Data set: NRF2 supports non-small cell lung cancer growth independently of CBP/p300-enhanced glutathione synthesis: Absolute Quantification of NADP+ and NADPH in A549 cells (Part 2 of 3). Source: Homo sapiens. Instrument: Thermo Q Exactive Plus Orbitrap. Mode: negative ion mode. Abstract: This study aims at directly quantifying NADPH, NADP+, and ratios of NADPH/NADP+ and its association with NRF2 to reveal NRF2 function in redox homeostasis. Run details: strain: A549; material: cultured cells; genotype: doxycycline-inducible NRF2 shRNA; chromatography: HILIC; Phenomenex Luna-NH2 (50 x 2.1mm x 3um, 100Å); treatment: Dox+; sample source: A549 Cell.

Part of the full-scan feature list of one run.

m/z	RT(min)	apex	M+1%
236.929	1.28	1.2e5	-
487.284	1.28	9.1e4	-
206.823	1.29	2.4e5	-
308.099	1.29	1.8e5	-
148.864	1.29	1.7e6	-
75.009	1.30	2.9e5	-
92.933	1.31	9.7e4	-
116.973	1.31	8.8e5	-
154.899	1.31	5.6e5	-
338.895	1.31	8.1e4	-
158.893	1.31	6.4e4	-
164.928	1.32	4.4e5	-
156.896	1.32	3.6e5	-
316.981	1.33	9.2e4	-
104.954	1.34	3.5e5	-
396.865	1.34	7.0e4	-
211.931	1.34	4.6e5	15
212.928	1.34	4.0e5	-
208.924	1.34	7.4e4	-
286.912	1.35	1.6e6	-
170.912	1.35	9.4e5	-
288.909	1.35	7.7e5	-
234.921	1.35	5.0e5	-
233.924	1.35	4.6e5	-
292.892	1.35	3.7e5	-
287.912	1.35	2.3e5	-
364.889	1.35	1.4e5	-
214.914	1.35	1.3e5	-
268.902	1.35	1.2e5	-
289.909	1.35	1.2e5	-
290.906	1.35	1.1e5	-
219.846	1.35	9.3e4	-
208.945	1.35	8.4e4	-
366.886	1.35	8.3e4	-
212.857	1.35	7.3e4	-
235.921	1.35	7.3e4	-
293.891	1.35	7.2e4	-
221.843	1.35	7.2e4	-
175.965	1.35	6.7e4	-
174.964	1.35	6.3e5	-
176.962	1.35	2.6e5	-
173.968	1.35	1.4e5	-
255.822	1.35	1.0e5	-
252.942	1.36	1.8e6	-
254.939	1.36	6.9e5	-
197.958	1.36	5.4e5	-
251.945	1.36	4.2e5	-
253.942	1.36	3.3e5	-
199.954	1.36	2.8e5	-
234.931	1.36	2.0e5	-
200.951	1.36	1.4e5	-
230.867	1.36	7.3e4	-
214.854	1.36	7.3e4	-
276.932	1.36	1.9e6	-
247.041	1.36	1.5e6	5
168.915	1.36	1.4e6	3
329.923	1.36	1.4e6	-
178.943	1.36	1.3e6	6
312.909	1.36	1.3e6	23
260.918	1.36	1.2e6	-
275.935	1.36	5.1e5	-
239.004	1.36	4.9e5	-
75.009	1.36	4.7e5	-
94.981	1.36	3.8e5	-
261.057	1.36	3.4e5	-
277.931	1.36	3.2e5	-
250.112	1.36	3.0e5	15
311.912	1.36	3.0e5	-
253.020	1.36	2.3e5	-
299.025	1.36	2.2e5	-
380.906	1.36	2.1e5	-
177.041	1.36	2.1e5	-
141.011	1.36	2.0e5	-
228.870	1.36	2.0e5	-
226.873	1.36	2.0e5	-
278.929	1.36	1.9e5	-
434.893	1.36	1.8e5	-
334.913	1.36	1.7e5	-
163.025	1.36	1.6e5	-
172.908	1.36	1.5e5	-
269.014	1.36	1.5e5	-
167.837	1.36	1.3e5	-
157.908	1.36	1.2e5	-
189.975	1.36	1.2e5	-
238.008	1.36	1.2e5	-
257.070	1.36	8.9e4	-
132.901	1.36	8.7e4	-
255.939	1.36	8.3e4	-
137.892	1.36	8.0e4	-
105.020	1.36	7.9e4	-
201.802	1.36	7.8e4	-
238.093	1.36	7.1e4	-
181.051	1.36	7.0e4	-
212.887	1.36	6.8e4	-
356.916	1.36	6.7e4	-
290.088	1.36	6.5e4	-
233.155	1.36	6.4e4	-
214.884	1.36	6.1e4	-
82.954	1.37	1.2e6	-
197.808	1.37	6.8e5	-
162.839	1.37	5.5e5	-
136.892	1.37	5.4e5	-
160.842	1.37	5.3e5	-
195.811	1.37	5.1e5	-
84.951	1.37	4.2e5	-
199.805	1.37	3.2e5	-
132.868	1.37	2.5e5	-
155.911	1.37	2.1e5	-
169.834	1.37	1.7e5	-
164.836	1.37	1.7e5	-
293.176	1.37	1.5e5	-
101.025	1.37	1.3e5	-
132.921	1.37	1.1e5	-
263.054	1.37	1.1e5	-
236.902	1.37	9.9e4	-
334.992	1.37	9.5e4	-
141.009	1.37	9.3e4	-
171.832	1.37	8.5e4	-
236.105	1.37	7.8e4	-
136.864	1.37	7.7e4	-
152.937	1.37	7.1e4	-
222.081	1.37	7.1e4	-
244.844	1.37	6.8e4	-
176.981	1.37	6.5e4	-
178.051	1.37	1.7e5	-
135.895	1.37	1.6e5	-
152.946	1.37	8.4e4	-
154.037	1.37	7.0e4	-
170.834	1.37	6.8e4	-
112.986	1.38	1.7e6	-
135.971	1.38	1.1e6	-
250.917	1.38	1.5e5	-
232.890	1.38	6.6e4	-
137.967	1.38	6.1e4	-
286.912	1.38	7.3e5	-
94.981	1.38	5.7e5	-
288.909	1.38	2.9e5	-
260.946	1.38	2.4e5	-
221.060	1.38	1.8e5	-
194.989	1.38	1.7e5	-
292.892	1.38	1.4e5	-
252.915	1.38	1.1e5	-
266.963	1.38	8.1e4	-
196.952	1.38	6.5e4	-
274.962	1.39	3.5e5	-
172.095	1.39	2.8e5	-
150.948	1.39	2.5e5	-
300.965	1.39	2.1e5	-
226.135	1.39	2.0e5	-
198.976	1.39	1.7e5	-
198.104	1.39	1.5e5	-
290.936	1.39	1.0e5	-
268.902	1.39	9.6e4	-
262.943	1.39	9.5e4	-
66.018	1.39	9.1e4	-
276.992	1.39	8.4e4	-
332.921	1.39	7.9e4	-
346.961	1.39	6.6e4	-
200.973	1.39	6.6e4	-
142.975	1.39	1.8e6	4
209.005	1.39	1.0e6	8
175.043	1.39	7.9e5	-
283.264	1.39	7.3e5	18
172.081	1.39	3.6e5	-
291.008	1.39	2.3e5	-
74.962	1.39	1.2e5	-
243.042	1.39	9.6e4	-
68.996	1.39	8.8e4	-
342.949	1.39	8.3e4	-
172.101	1.39	7.6e4	-
145.077	1.39	7.3e4	-
216.988	1.39	6.6e4	-
350.948	1.39	6.2e4	-
96.970	1.39	6.1e4	-
186.104	1.40	1.1e6	13
255.233	1.40	7.2e5	-
170.073	1.40	3.3e5	16
132.947	1.40	2.1e5	-
124.002	1.40	2.0e5	-
224.979	1.40	1.9e5	-
320.997	1.40	1.5e5	-
356.965	1.40	1.3e5	-
306.982	1.40	1.1e5	-
155.002	1.40	1.1e5	-
280.979	1.40	1.0e5	-
173.108	1.40	9.4e4	-
382.968	1.40	9.2e4	-
228.151	1.40	8.0e4	-
238.969	1.40	8.0e4	-
172.081	1.41	3.6e5	-
238.911	1.41	1.4e5	-
320.914	1.41	7.0e4	-
372.939	1.41	6.9e4	-
241.012	1.41	6.8e4	-
254.885	1.41	6.6e4	-
132.982	1.42	6.2e5	-
264.971	1.42	6.8e4	-
175.043	1.42	8.6e5	-
238.994	1.42	5.3e5	8
256.237	1.42	1.2e5	-
